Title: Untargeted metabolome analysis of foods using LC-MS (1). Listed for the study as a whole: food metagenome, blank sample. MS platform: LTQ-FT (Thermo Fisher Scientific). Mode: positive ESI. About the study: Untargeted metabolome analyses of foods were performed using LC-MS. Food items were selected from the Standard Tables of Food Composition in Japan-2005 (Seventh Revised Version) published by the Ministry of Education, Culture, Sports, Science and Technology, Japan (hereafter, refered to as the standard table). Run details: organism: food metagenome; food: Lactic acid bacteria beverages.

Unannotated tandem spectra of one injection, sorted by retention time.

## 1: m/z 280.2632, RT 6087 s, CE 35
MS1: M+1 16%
strong (>30%): 263.1664 245.2726
medium (5-30%): 249.1451
weak (<5%): 198.1418 184.1338 170.1070 162.9124 151.0952 221.1454 175.2007 149.1636 189.1799 135.1002 156.0454

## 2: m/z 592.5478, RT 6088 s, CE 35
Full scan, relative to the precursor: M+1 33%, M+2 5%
strong (>30%): 574.6933
medium (5-30%): 575.6464 330.3901
weak (<5%): 313.1914 338.3148 556.3389 295.0509 296.0675 576.8307 532.3151 210.8757 229.1133 538.7993 482.1403

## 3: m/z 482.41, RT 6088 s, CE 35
strong (>30%): 465.2309
weak (<5%): 283.2440 269.1798 437.1486 265.2442

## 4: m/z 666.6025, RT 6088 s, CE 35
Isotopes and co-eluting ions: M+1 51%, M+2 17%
strong (>30%): 649.6563 469.3572 579.5803
medium (5-30%): 626.0898 415.2625 621.2783 389.3698 650.9189 632.5207 561.7355 429.3040 350.9960 243.2545 441.4982

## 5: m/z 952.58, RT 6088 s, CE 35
strong (>30%): 935.3410 936.1560
medium (5-30%): 831.3461 329.3082 549.3890 353.4249 441.0282 829.1976 430.7385 419.2439 891.1718 477.3351 743.3772 646.5610

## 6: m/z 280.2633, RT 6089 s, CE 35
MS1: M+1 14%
strong (>30%): 263.1852 245.2639
medium (5-30%): 249.0286
weak (<5%): 165.1158 262.0642 184.1380 179.0618 210.1277 151.0487 175.0442 221.1488 156.1419 170.1133 198.2119

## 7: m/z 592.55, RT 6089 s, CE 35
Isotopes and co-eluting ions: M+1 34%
strong (>30%): 574.7169
medium (5-30%): 575.7263 330.3515
weak (<5%): 576.6634 543.4233 557.3819 325.3840 556.3892 564.6628 505.4261 561.0090 468.9134 295.2749

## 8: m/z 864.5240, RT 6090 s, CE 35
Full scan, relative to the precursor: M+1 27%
strong (>30%): 847.3980 743.4027
medium (5-30%): 699.5048 717.5078 803.4476
weak (<5%): 846.5953 417.0265 329.2728 671.1865 768.6346 611.3652 564.6978 557.5814 313.1014

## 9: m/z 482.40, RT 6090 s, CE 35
strong (>30%): 465.2859
weak (<5%): 283.1405 464.2608 447.0226 433.2451 168.9329 451.1998 173.0399 334.9409 426.0541 316.7516

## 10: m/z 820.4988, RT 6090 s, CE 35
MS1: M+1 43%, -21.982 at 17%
strong (>30%): 803.2331 699.3816
medium (5-30%): 595.1181 785.5336 609.2628 543.6141
weak (<5%): 753.5415 509.2683 567.4805 581.6349 769.2115 563.5451 757.7162 656.5964

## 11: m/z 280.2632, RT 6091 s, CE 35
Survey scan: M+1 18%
strong (>30%): 263.3110 245.2802 249.0833
medium (5-30%): 184.1481 198.2340
weak (<5%): 196.0979 170.1470 155.9937 221.1777 175.0251 165.0091 136.9763 149.0064 97.0682

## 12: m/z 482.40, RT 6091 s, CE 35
strong (>30%): 465.1992
weak (<5%): 283.2264 451.1338 432.9691 438.3750 437.4087 465.8488 447.3159

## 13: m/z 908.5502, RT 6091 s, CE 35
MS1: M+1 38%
strong (>30%): 891.1757 787.2292
medium (5-30%): 519.4514 311.1537 829.4543 815.2145 822.7864 847.7433 892.1102 697.1492
weak (<5%): 883.2454 499.1168

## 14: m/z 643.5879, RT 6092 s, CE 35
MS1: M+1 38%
strong (>30%): 626.6879 627.4202 523.2501
medium (5-30%): 609.4431 399.3585 547.6472 380.0325 607.7855 210.9302 599.7253 613.6526 559.0759 419.1530 288.1527

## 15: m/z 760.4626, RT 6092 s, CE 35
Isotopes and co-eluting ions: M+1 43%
strong (>30%): 743.3022
medium (5-30%): 639.2962 741.7784 725.2104 655.3167 656.4919
weak (<5%): 373.1963 535.3786 593.3531 699.4312 419.3178 685.2582 729.3390 697.8740

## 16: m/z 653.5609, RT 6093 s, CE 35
strong (>30%): 401.1490 635.5273 443.4345 617.4326 508.5992 323.2253 371.1769 583.3923 471.5294 599.8133 355.4233
medium (5-30%): 569.4682 407.2396 480.4769

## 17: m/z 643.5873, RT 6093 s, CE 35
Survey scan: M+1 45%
strong (>30%): 627.1705
medium (5-30%): 523.0463 626.2559 419.1484 474.2786
weak (<5%): 559.4190 197.0864 394.9226 627.7996 617.0262 579.3455 511.2539 577.1942 195.0993

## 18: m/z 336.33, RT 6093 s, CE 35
strong (>30%): 319.3417 301.2983
medium (5-30%): 254.2343 318.1683
weak (<5%): 240.2057 238.0771 294.8810 221.0677 269.1071 226.2349 175.1528 235.2977 207.1942 193.0557

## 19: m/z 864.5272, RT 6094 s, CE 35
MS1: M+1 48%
strong (>30%): 847.4092 743.2703
medium (5-30%): 846.7774 329.1214 639.3465
weak (<5%): 832.8145 637.0967 611.8329 741.2016 681.7397 516.5529 759.0619 803.1782 397.2651

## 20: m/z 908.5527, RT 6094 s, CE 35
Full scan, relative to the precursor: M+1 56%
strong (>30%): 891.4377 787.2182
medium (5-30%): 417.1091 853.4967 520.7602 477.1403 871.9777 415.4399 847.4235 838.7249
weak (<5%): 889.9991 512.4865 865.2288 433.2641

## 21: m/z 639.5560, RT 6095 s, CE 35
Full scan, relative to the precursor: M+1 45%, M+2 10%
strong (>30%): 621.5026 611.5076 389.3193 371.3406
medium (5-30%): 369.3544 406.9703 603.2288 620.8939 608.1675 221.2785 373.3353 391.1292
weak (<5%): 387.0416 583.3643

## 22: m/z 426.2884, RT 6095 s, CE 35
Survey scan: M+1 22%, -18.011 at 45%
strong (>30%): 408.2953 215.7533
medium (5-30%): 394.8834 339.3394 281.0297 204.9470 273.2951 345.0520 358.3098 136.0399 357.2965 217.1479 279.0498 227.1569

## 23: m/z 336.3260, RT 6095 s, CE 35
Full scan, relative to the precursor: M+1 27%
strong (>30%): 301.3317
medium (5-30%): 318.7403 240.2079 212.1996 226.1529 266.2293 280.3406 149.1125 196.0673 175.1552 235.1584 224.1773 254.1213 198.2068

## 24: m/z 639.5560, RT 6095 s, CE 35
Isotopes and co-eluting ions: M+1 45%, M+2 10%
strong (>30%): 622.5267 621.4628 389.2155 612.7170 623.3607 611.4855 370.6689
medium (5-30%): 390.4659 372.9093 374.2081 580.4011 577.2111 518.4721 506.3632

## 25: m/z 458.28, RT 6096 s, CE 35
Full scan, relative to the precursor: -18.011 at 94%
strong (>30%): 439.4386 441.4712 440.4545 427.2749 409.2970 424.5025
medium (5-30%): 412.2642 338.3610 423.3751 203.1963 207.0254 328.3281 175.1285 188.1401

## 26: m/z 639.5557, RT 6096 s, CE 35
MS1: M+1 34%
strong (>30%): 621.4677 389.2799 611.6644 369.3096
medium (5-30%): 371.3818 406.9386 203.2087 341.2679 612.4747 387.3211 370.7775 212.2041 569.0567 243.1298

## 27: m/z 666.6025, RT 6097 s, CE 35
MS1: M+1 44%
strong (>30%): 648.7679 647.8367
medium (5-30%): 599.4526 606.6027 625.8638 448.4717 591.4116 631.3057 563.5715 404.9114 499.0749 295.3664 635.2116 493.5771

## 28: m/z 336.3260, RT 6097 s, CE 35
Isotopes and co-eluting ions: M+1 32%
strong (>30%): 319.3265
weak (<5%): 226.2485 193.1608 235.1784 212.2198 204.9491 175.0541 240.1768 254.2961 203.0757 221.1198 156.1305 210.0215 170.0831

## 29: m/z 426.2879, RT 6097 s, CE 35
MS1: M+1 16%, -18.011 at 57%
strong (>30%): 408.2503
medium (5-30%): 408.8817 407.4342 395.1354 399.2529 384.9055 263.1861 377.1052 320.0877 214.8820 268.2874 271.1402 267.2277 358.4333

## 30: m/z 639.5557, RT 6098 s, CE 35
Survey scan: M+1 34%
strong (>30%): 621.4155 622.6600 371.2911 389.2277 611.6865 591.1685
medium (5-30%): 372.2593 612.6589 390.3351 406.9451 369.1705 623.4762 594.6800 249.2083
